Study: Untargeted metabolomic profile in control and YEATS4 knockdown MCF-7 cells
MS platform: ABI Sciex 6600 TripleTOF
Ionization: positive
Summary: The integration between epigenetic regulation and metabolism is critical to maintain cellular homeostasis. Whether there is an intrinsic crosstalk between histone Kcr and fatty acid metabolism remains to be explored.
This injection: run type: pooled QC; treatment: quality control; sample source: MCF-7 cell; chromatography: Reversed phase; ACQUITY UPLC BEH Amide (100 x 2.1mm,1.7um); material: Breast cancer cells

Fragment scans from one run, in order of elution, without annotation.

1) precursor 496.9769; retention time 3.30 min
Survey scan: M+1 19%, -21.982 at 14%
   peak_mz Relative %
   54.9885       25.0
   90.0194       25.0
  104.1109       50.0
  125.0929       25.0
  128.9400       25.0
  175.1151       25.0
  180.9864       25.0
  184.0832       25.0
  221.1989       25.0
  226.1697       25.0
  239.2460       25.0
  241.0318       25.0
  247.8763       25.0
  252.9847       25.0
  256.9747      100.0
  279.0128       25.0
  284.8222       25.0
  324.3692       25.0
  338.9932       50.0
  377.0593       25.0
  381.2708       25.0
  394.9391       25.0
  395.2100       25.0
  407.0626       50.0
  414.9690       50.0
  415.0892       25.0
  419.2139       25.0
  434.8405       25.0

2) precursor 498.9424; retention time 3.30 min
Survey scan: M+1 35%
   peak_mz Relative %
   67.9837       50.0
   96.9842       50.0
  124.1484       50.0
  161.9004       50.0
  175.0426       50.0
  177.1294       50.0
  184.0717       50.0
  256.9747       50.0
  258.9747       50.0
  266.2533       50.0
  270.9195       50.0
  272.9218       50.0
  305.3639       50.0
  319.9372       50.0
  338.9828       50.0
  342.0195       50.0
  346.8683       50.0
  356.6707       50.0
  356.8459       50.0
  366.4538       50.0
  372.9661      100.0
  380.1548       50.0
  385.9971       50.0
  394.9391       50.0
  416.9840       50.0
  423.0179       50.0
  439.4478      100.0
  454.8710       50.0

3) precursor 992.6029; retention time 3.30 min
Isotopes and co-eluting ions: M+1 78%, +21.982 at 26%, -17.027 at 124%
   peak_mz Relative %
  186.1617       50.0
  232.1306       50.0
  254.8726       25.0
  261.1277       25.0
  264.8059       25.0
  312.8454       50.0
  319.0128       25.0
  328.9539       25.0
  343.1953       25.0
  349.8007       25.0
  354.8100       25.0
  355.1092       25.0
  367.7786       25.0
  370.9522       50.0
  379.2128       25.0
  379.4180       25.0
  379.9630       25.0
  381.1913       25.0
  385.2409       25.0
  386.3257       25.0
  395.7383       25.0
  395.8501       25.0
  396.2920       25.0
  404.7351       25.0
  410.3640       25.0
  649.5610      100.0
  870.8899       50.0
  932.9147       50.0

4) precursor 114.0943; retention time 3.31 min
   peak_mz Relative %
   40.9281       28.6
   41.0451       28.6
   41.9058       28.6
   43.0332       28.6
   44.0533      100.0
   46.9144       28.6
   47.9890       28.6
   48.9773       28.6
   50.0125       28.6
   52.9536       28.6
   53.9193       28.6
   54.0442       28.6
   55.0563       66.7
   56.9302       28.6
   61.9102       28.6
   63.9031       28.6
   66.0350       28.6
   68.9863       28.6
   70.0326       33.3
   70.9956       28.6
   72.0629       33.3
   73.0157       28.6
   73.9953       28.6
   74.9607       28.6
   76.0009       28.6
   77.0990       28.6
   79.0623       28.6
   79.9796       28.6

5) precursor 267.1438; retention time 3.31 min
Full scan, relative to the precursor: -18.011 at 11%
   peak_mz Relative %
   43.9657        4.3
   46.0349        4.3
   68.0278        4.3
   71.0358        4.3
   74.0666        4.3
   77.0398        4.3
   81.1085        4.3
   82.0312        8.7
   83.0322        4.3
   93.0757        8.7
   95.0685        4.3
   98.9776        4.3
  101.0676        4.3
  102.0604        4.3
  103.0553       13.0
  120.0874      100.0
  123.8699        4.3
  136.0654       34.3
  137.0673       17.3
  138.0744        8.7
  142.1432        4.3
  144.8587        4.3
  146.9229        4.3
  149.0771        4.3
  151.0673        8.7
  178.0771        8.7
  179.0818        8.7
  226.0218        8.7

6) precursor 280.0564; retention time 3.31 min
   peak_mz Relative %
   44.0431        4.7
   57.0724       23.7
   58.0747        9.5
   69.0703        4.7
   85.8682        4.7
   95.0014        4.7
   97.9916        9.5
   98.9818        4.7
  120.0874       19.0
  121.0318        4.7
  122.0373        9.5
  128.8730        4.7
  131.0648        4.7
  137.1100        4.7
  138.0298        4.7
  149.0273       77.0
  150.0292      100.0
  152.0396        4.7
  152.9247        4.7
  154.0651        4.7
  174.0622        4.7
  198.0639        9.5
  201.0598       14.2
  202.0614       14.2
  220.1800        4.7
  225.8296        4.7
  237.7333        4.7
  262.1984       19.0

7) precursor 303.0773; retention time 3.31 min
   peak_mz Relative %
   57.0734       33.3
   61.0474       33.3
   62.9663       33.3
   67.9814       33.3
   80.0337       33.3
   87.1020       33.3
   98.9804       33.3
  114.9173       33.3
  121.9845       33.3
  124.1234       33.3
  145.0855       33.3
  149.0273      100.0
  150.0361       33.3
  157.0220       33.3
  163.0810       33.3
  168.0064       33.3
  175.0110       33.3
  176.9106       33.3
  202.0494       33.3
  202.1713       28.6
  202.9173       28.6
  203.1035       33.3
  230.0391       33.3
  234.1735       33.3
  262.1779       33.3
  262.9795       33.3
  280.1148       33.3
  288.1190       33.3

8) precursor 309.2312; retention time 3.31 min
   peak_mz Relative %
   55.9683        7.7
   57.9217        9.0
   58.0737        9.0
   59.0621      100.0
   68.9968        9.0
   95.8636        9.0
  102.8884        9.0
  107.0552        9.0
  124.0138        9.0
  136.0671       59.2
  140.1331        9.0
  149.0514        9.0
  150.0998        9.0
  167.0732        9.0
  170.0675        9.0
  178.0752        9.0
  183.0302        9.0
  184.8409       17.9
  196.0044        7.7
  198.0719        7.7
  224.9076        9.0
  227.0181       26.9
  247.1267        9.0
  248.0245        9.0
  266.9210        9.0
  273.0936        9.0
  307.0115        9.0
  309.2317       35.9

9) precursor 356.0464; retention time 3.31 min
   peak_mz Relative %
   49.9767       17.0
   52.0301        8.5
   57.9078       17.0
   98.9804       17.0
  126.9039        8.5
  127.1478        8.5
  144.1711        8.5
  154.9386        8.5
  189.8460        8.5
  197.0762        8.5
  214.9583        8.5
  218.1037        8.5
  237.1205        8.5
  237.9565        8.5
  242.0759        8.5
  245.9484        8.5
  247.7811        8.5
  250.0183        8.5
  255.1105       17.0
  256.9770      100.0
  263.7344        8.5
  269.0583        8.5
  274.9897        8.5
  287.8972        8.5
  293.8293        8.5
  296.0231        8.5
  303.3779        8.5
  314.1767        8.5

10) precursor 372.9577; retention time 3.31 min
   peak_mz Relative %
   60.9519       33.3
   75.9666       33.3
   83.9903       33.3
   84.0933       33.3
   91.0893       66.7
   98.9594       33.3
  123.0594       66.7
  136.0638       66.7
  137.0689       33.3
  184.0813       66.7
  193.1384       33.3
  196.9480       33.3
  212.7900       33.3
  214.9583      100.0
  252.9333       33.3
  256.9770      100.0
  270.9149       33.3
  272.9078       33.3
  284.8459       33.3
  288.0188       33.3
  305.1036       33.3
  312.9498       33.3
  314.9394       33.3
  325.0630       33.3
  331.9429       33.3
  333.3732       33.3
  347.2740       33.3
  354.0506       33.3

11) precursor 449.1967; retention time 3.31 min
   peak_mz Relative %
  121.9736       50.0
  123.0610       50.0
  150.0275       50.0
  153.1524       50.0
  162.1240       50.0
  214.9521       50.0
  218.8578       50.0
  225.9056       50.0
  240.9882       50.0
  256.9702       50.0
  278.1542       50.0
  283.2897       50.0
  290.9791       50.0
  298.3004       50.0
  307.1445       50.0
  318.7393       50.0
  323.7139       50.0
  325.0580      100.0
  328.9513       50.0
  336.0008       50.0
  336.8024       50.0
  355.0615       50.0
  360.9727       50.0
  362.3866       50.0
  370.4462       50.0
  389.0901       50.0
  390.9303       50.0
  392.7413       50.0

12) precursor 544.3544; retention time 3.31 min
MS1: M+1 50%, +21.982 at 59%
   peak_mz Relative %
   60.9102       50.0
   61.0430       50.0
   72.0868       50.0
   77.9032       50.0
   96.1156       50.0
  102.0264       50.0
  104.0435       50.0
  114.0601       50.0
  159.1831       50.0
  197.0999       50.0
  254.7918       50.0
  265.7925       50.0
  286.1924       50.0
  296.1707       50.0
  296.7006       50.0
  303.7108       50.0
  314.1842      100.0
  321.1122       50.0
  336.8592      100.0
  350.9397       50.0
  356.1931       50.0
  386.8811       50.0
  394.8301       50.0
  398.8981       50.0
  413.2387       50.0
  414.9346       50.0
  434.0115       50.0
  459.2335      100.0
